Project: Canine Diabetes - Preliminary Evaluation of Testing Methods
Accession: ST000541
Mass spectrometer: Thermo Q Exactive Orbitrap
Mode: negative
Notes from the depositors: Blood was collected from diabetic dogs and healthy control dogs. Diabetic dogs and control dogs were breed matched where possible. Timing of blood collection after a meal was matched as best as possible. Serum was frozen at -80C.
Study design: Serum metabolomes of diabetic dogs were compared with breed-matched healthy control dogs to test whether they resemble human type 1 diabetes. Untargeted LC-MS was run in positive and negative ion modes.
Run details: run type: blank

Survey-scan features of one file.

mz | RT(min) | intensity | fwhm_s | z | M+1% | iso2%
92.9277 | 2.05 | 3.0e4 | 7 | - | - | -
127.9989 | 2.05 | 2.6e4 | 2 | - | - | -
270.9943 | 2.05 | 2.4e4 | 2 | - | - | -
323.9005 | 2.05 | 2.4e4 | 2 | - | - | -
78.9585 | 2.06 | 3.0e4 | 2 | - | - | -
318.8705 | 2.06 | 2.5e4 | 2 | - | - | -
100.9879 | 2.06 | 1.2e5 | 1 | - | - | -
218.9600 | 2.06 | 2.4e4 | 2 | - | - | -
89.0747 | 2.08 | 1.3e5 | 1 | - | - | -
88.8994 | 2.08 | 1.2e5 | 1 | - | - | -
186.9173 | 2.08 | 2.4e4 | 5 | - | - | -
89.0751 | 2.10 | 1.1e5 | 3 | - | - | -
222.9357 | 2.11 | 1.1e5 | 304 | - | - | -
144.9775 | 2.12 | 3.8e4 | 32 | - | - | -
250.9422 | 2.12 | 2.4e4 | 2 | - | - | -
316.9477 | 2.15 | 2.4e4 | 3 | - | - | -
100.9879 | 2.15 | 1.3e5 | 6 | - | - | -
242.9062 | 2.15 | 2.6e4 | 3 | - | - | -
88.8990 | 2.17 | 9.3e4 | 1 | - | - | -
197.8079 | 2.17 | 3.7e4 | 6 | - | - | -
195.8110 | 2.17 | 2.7e4 | 2 | - | - | -
99.0084 | 2.17 | 2.7e4 | 2 | - | - | -
252.9835 | 2.18 | 3.0e4 | 3 | - | - | -
96.9598 | 2.20 | 1.6e5 | 118 | - | - | -
100.9879 | 2.21 | 1.5e5 | 23 | - | - | -
310.9176 | 2.21 | 2.6e4 | 4 | - | - | -
89.0748 | 2.21 | 1.3e5 | 2 | - | - | -
90.9801 | 2.23 | 2.4e4 | 6 | - | - | -
89.0750 | 2.25 | 1.1e5 | 2 | - | - | -
118.9922 | 2.26 | 3.2e4 | 3 | - | - | -
170.9215 | 2.26 | 2.5e4 | 1 | - | - | -
117.0190 | 2.28 | 8.9e4 | 4 | - | - | -
141.0305 | 2.28 | 2.3e4 | 3 | - | - | -
84.0087 | 2.28 | 5.0e4 | 135 | - | - | -
440.8857 | 2.29 | 3.1e4 | 1 | - | - | -
149.0090 | 2.29 | 2.7e4 | 9 | - | - | -
187.9048 | 2.29 | 2.3e4 | 2 | - | - | -
103.0399 | 2.30 | 3.1e4 | 6 | - | - | -
277.9836 | 2.30 | 2.4e4 | 2 | - | - | -
89.0749 | 2.30 | 1.4e5 | 1 | - | - | -
88.8992 | 2.31 | 1.3e5 | 1 | - | - | -
117.0194 | 2.31 | 4.0e4 | 4 | - | - | -
110.0246 | 2.32 | 2.6e4 | 1 | - | - | -
88.9015 | 2.36 | 1.0e5 | 1 | - | - | -
144.9917 | 2.38 | 2.5e4 | 2 | - | - | -
144.9775 | 2.38 | 4.3e4 | 12 | - | - | -
118.9922 | 2.38 | 2.7e4 | 8 | - | - | -
128.9596 | 2.39 | 2.6e4 | 4 | - | - | -
242.9063 | 2.40 | 2.8e4 | 3 | - | - | -
88.9014 | 2.41 | 7.8e4 | 4 | - | - | -
524.8635 | 2.43 | 3.2e4 | 2 | - | - | -
260.8974 | 2.43 | 2.9e4 | 5 | - | - | -
171.9103 | 2.43 | 2.6e4 | 1 | - | - | -
146.0095 | 2.44 | 2.9e4 | 8 | - | - | -
93.0076 | 2.45 | 7.2e4 | 39 | - | - | -
118.9657 | 2.47 | 2.8e4 | 2 | - | - | -
446.8993 | 2.47 | 2.4e4 | 2 | - | - | -
270.9941 | 2.48 | 2.3e4 | 2 | - | - | -
434.8696 | 2.49 | 2.5e4 | 3 | - | - | -
195.8109 | 2.50 | 2.5e4 | 11 | - | - | -
316.9476 | 2.53 | 2.5e4 | 3 | - | - | -
88.8986 | 2.54 | 1.2e5 | 2 | - | - | -
89.0749 | 2.54 | 1.5e5 | 2 | - | - | -
88.9006 | 2.55 | 1.3e5 | 1 | - | - | -
89.0767 | 2.56 | 7.5e4 | 2 | - | - | -
115.0400 | 2.57 | 2.7e4 | 6 | - | - | -
350.8909 | 2.57 | 2.4e4 | 2 | - | - | -
450.8407 | 2.59 | 2.3e4 | 7 | - | - | -
229.9633 | 2.60 | 2.9e4 | 8 | - | - | -
144.9775 | 2.61 | 4.5e4 | 22 | - | - | -
100.9879 | 2.62 | 1.5e5 | 9 | - | - | -
313.9460 | 2.62 | 3.2e4 | 3 | - | - | -
290.9331 | 2.62 | 2.9e4 | 2 | - | - | -
88.9011 | 2.65 | 6.8e4 | 3 | - | - | -
320.8862 | 2.66 | 3.0e4 | 7 | - | - | -
204.9569 | 2.66 | 2.7e4 | 2 | - | - | -
111.0199 | 2.66 | 2.5e4 | 2 | - | - | -
419.9062 | 2.67 | 2.9e4 | 2 | - | - | -
89.0752 | 2.67 | 1.1e5 | 2 | - | - | -
196.9410 | 2.67 | 2.5e4 | 5 | - | - | -
118.9922 | 2.67 | 2.4e4 | 5 | - | - | -
340.9371 | 2.68 | 3.8e4 | 22 | - | - | -
244.9286 | 2.68 | 3.1e4 | 3 | - | - | -
89.0762 | 2.69 | 7.7e4 | 1 | - | - | -
180.8810 | 2.69 | 2.8e4 | 5 | - | - | -
230.9554 | 2.69 | 2.6e4 | 2 | - | - | -
94.9803 | 2.69 | 2.5e4 | 8 | - | - | -
323.9003 | 2.70 | 2.3e4 | 2 | - | - | -
207.0508 | 2.71 | 2.6e4 | 4 | - | - | -
94.9945 | 2.71 | 2.3e4 | 5 | - | - | -
89.0747 | 2.71 | 1.4e5 | 2 | - | - | -
88.8992 | 2.71 | 1.4e5 | 2 | - | - | -
197.8079 | 2.71 | 3.3e4 | 6 | - | - | -
195.8109 | 2.72 | 2.7e4 | 5 | - | - | -
92.0066 | 2.73 | 1.5e5 | 5 | - | - | -
170.9213 | 2.73 | 2.5e4 | 1 | - | - | -
171.9103 | 2.73 | 2.4e4 | 2 | - | - | -
211.9811 | 2.74 | 2.5e4 | 3 | - | - | -
118.9922 | 2.74 | 2.7e4 | 5 | - | - | -
117.0192 | 2.75 | 3.6e4 | 2 | - | - | -
238.8916 | 2.75 | 2.3e4 | 2 | - | - | -
88.9010 | 2.76 | 1.0e5 | 2 | - | - | -
334.8773 | 2.77 | 2.6e4 | 2 | - | - | -
310.9175 | 2.78 | 2.6e4 | 5 | - | - | -
244.9284 | 2.79 | 3.1e4 | 7 | - | - | -
197.9401 | 2.79 | 2.3e4 | 2 | - | - | -
89.0113 | 2.81 | 1.4e5 | 2 | - | - | -
88.8988 | 2.82 | 1.3e5 | 2 | - | - | -
88.9015 | 2.82 | 1.2e5 | 1 | - | - | -
146.0095 | 2.84 | 2.7e4 | 3 | - | - | -
207.0507 | 2.84 | 2.7e4 | 5 | - | - | -
195.8110 | 2.88 | 2.8e4 | 2 | - | - | -
197.8079 | 2.88 | 2.7e4 | 6 | - | - | -
313.9458 | 2.88 | 3.2e4 | 6 | - | - | -
142.9750 | 2.88 | 2.5e4 | 2 | - | - | -
207.9311 | 2.89 | 2.5e4 | 1 | - | - | -
270.9942 | 2.89 | 2.4e4 | 1 | - | - | -
196.9409 | 2.89 | 2.4e4 | 2 | - | - | -
88.9014 | 2.91 | 8.5e4 | 2 | - | - | -
88.8990 | 2.91 | 1.4e5 | 2 | - | - | -
136.8628 | 2.91 | 2.3e4 | 2 | - | - | -
230.9556 | 2.93 | 2.8e4 | 10 | - | - | -
152.9585 | 2.94 | 4.6e4 | 29 | - | - | -
149.0091 | 2.94 | 2.5e4 | 6 | - | - | -
197.9401 | 2.94 | 2.4e4 | 3 | - | - | -
78.9586 | 2.96 | 2.4e4 | 2 | - | - | -
118.9922 | 2.97 | 2.6e4 | 4 | - | - | -
207.0509 | 2.97 | 2.5e4 | 2 | - | - | -
464.9085 | 2.98 | 2.4e4 | 1 | - | - | -
310.9172 | 2.98 | 3.2e4 | 2 | - | - | -
299.9174 | 2.99 | 2.9e4 | 6 | - | - | -
238.8916 | 2.99 | 2.4e4 | 5 | - | - | -
128.9596 | 3.00 | 2.7e4 | 2 | - | - | -
316.9476 | 3.00 | 2.4e4 | 1 | - | - | -
99.0084 | 3.01 | 2.8e4 | 3 | - | - | -
350.8912 | 3.02 | 2.3e4 | 1 | - | - | -
195.8110 | 3.02 | 2.8e4 | 3 | - | - | -
114.9897 | 3.03 | 2.8e4 | 2 | - | - | -
207.0508 | 3.03 | 2.3e4 | 3 | - | - | -
252.9837 | 3.04 | 2.8e4 | 2 | - | - | -
242.9063 | 3.04 | 2.6e4 | 6 | - | - | -
188.9329 | 3.05 | 2.4e4 | 3 | - | - | -
524.8629 | 3.05 | 2.6e4 | 4 | - | - | -
346.8871 | 3.05 | 2.3e4 | 1 | - | - | -
161.0456 | 3.07 | 2.8e4 | 3 | - | - | -
88.8994 | 3.07 | 1.1e5 | 2 | - | - | -
231.9553 | 3.07 | 2.9e4 | 12 | - | - | -
89.0767 | 3.08 | 6.8e4 | 7 | - | - | -
117.0191 | 3.08 | 3.7e4 | 2 | - | - | -
226.9276 | 3.08 | 2.9e4 | 7 | - | - | -
270.9941 | 3.08 | 2.3e4 | 1 | - | - | -
128.0353 | 3.11 | 2.6e4 | 4 | - | - | -
419.9062 | 3.11 | 2.4e4 | 5 | - | - | -
118.9922 | 3.13 | 2.4e4 | 4 | - | - | -
440.8854 | 3.14 | 3.1e4 | 12 | - | - | -
88.9009 | 3.15 | 7.0e4 | 4 | - | - | -
252.9835 | 3.16 | 3.3e4 | 1 | - | - | -
524.8629 | 3.16 | 2.9e4 | 3 | - | - | -
270.9944 | 3.17 | 2.9e4 | 2 | - | - | -
115.0401 | 3.17 | 2.6e4 | 10 | - | - | -
302.8983 | 3.17 | 4.1e4 | 12 | - | - | -
117.0192 | 3.18 | 3.6e4 | 4 | - | - | -
90.9801 | 3.18 | 2.5e4 | 8 | - | - | -
89.0750 | 3.18 | 1.4e5 | 2 | - | - | -
197.9402 | 3.19 | 2.9e4 | 1 | - | - | -
88.8991 | 3.19 | 1.0e5 | 2 | - | - | -
89.0771 | 3.19 | 5.3e4 | 1 | - | - | -
308.9303 | 3.19 | 3.2e4 | 7 | - | - | -
266.9448 | 3.19 | 2.7e4 | 4 | - | - | -
350.8910 | 3.23 | 2.7e4 | 2 | - | - | -
89.0752 | 3.24 | 1.5e5 | 2 | - | - | -
88.8989 | 3.25 | 1.3e5 | 2 | - | - | -
204.9570 | 3.25 | 2.6e4 | 1 | - | - | -
102.0195 | 3.25 | 2.9e4 | 22 | - | - | -
197.8079 | 3.29 | 3.1e4 | 7 | - | - | -
128.9596 | 3.29 | 2.6e4 | 6 | - | - | -
114.9897 | 3.30 | 2.9e4 | 2 | - | - | -
128.0353 | 3.30 | 2.7e4 | 3 | - | - | -
320.8861 | 3.30 | 2.7e4 | 4 | - | - | -
118.9657 | 3.32 | 2.4e4 | 1 | - | - | -
89.0751 | 3.34 | 1.5e5 | 1 | - | - | -
92.0066 | 3.34 | 1.6e5 | 15 | - | - | -
88.8992 | 3.34 | 1.2e5 | 1 | - | - | -
115.0401 | 3.37 | 2.4e4 | 7 | - | - | -
434.8698 | 3.40 | 2.3e4 | 4 | - | - | -
78.9585 | 3.40 | 2.5e4 | 2 | - | - | -
92.0066 | 3.41 | 1.5e5 | 5 | - | - | -
88.8993 | 3.41 | 1.5e5 | 3 | - | - | -
440.8853 | 3.41 | 2.6e4 | 8 | - | - | -
89.0768 | 3.42 | 9.6e4 | 2 | - | - | -
88.9014 | 3.42 | 7.4e4 | 2 | - | - | -
92.9277 | 3.43 | 3.0e4 | 5 | - | - | -
202.9693 | 3.44 | 7.2e4 | 270 | - | - | -
238.8916 | 3.44 | 2.4e4 | 2 | - | - | -
92.0067 | 3.45 | 1.5e5 | 2 | - | - | -
195.8110 | 3.46 | 2.6e4 | 2 | - | - | -
196.9409 | 3.46 | 2.3e4 | 4 | - | - | -
242.9064 | 3.47 | 3.0e4 | 1 | - | - | -
92.0066 | 3.48 | 1.6e5 | 1 | - | - | -
229.9159 | 3.49 | 3.2e4 | 3 | - | - | -
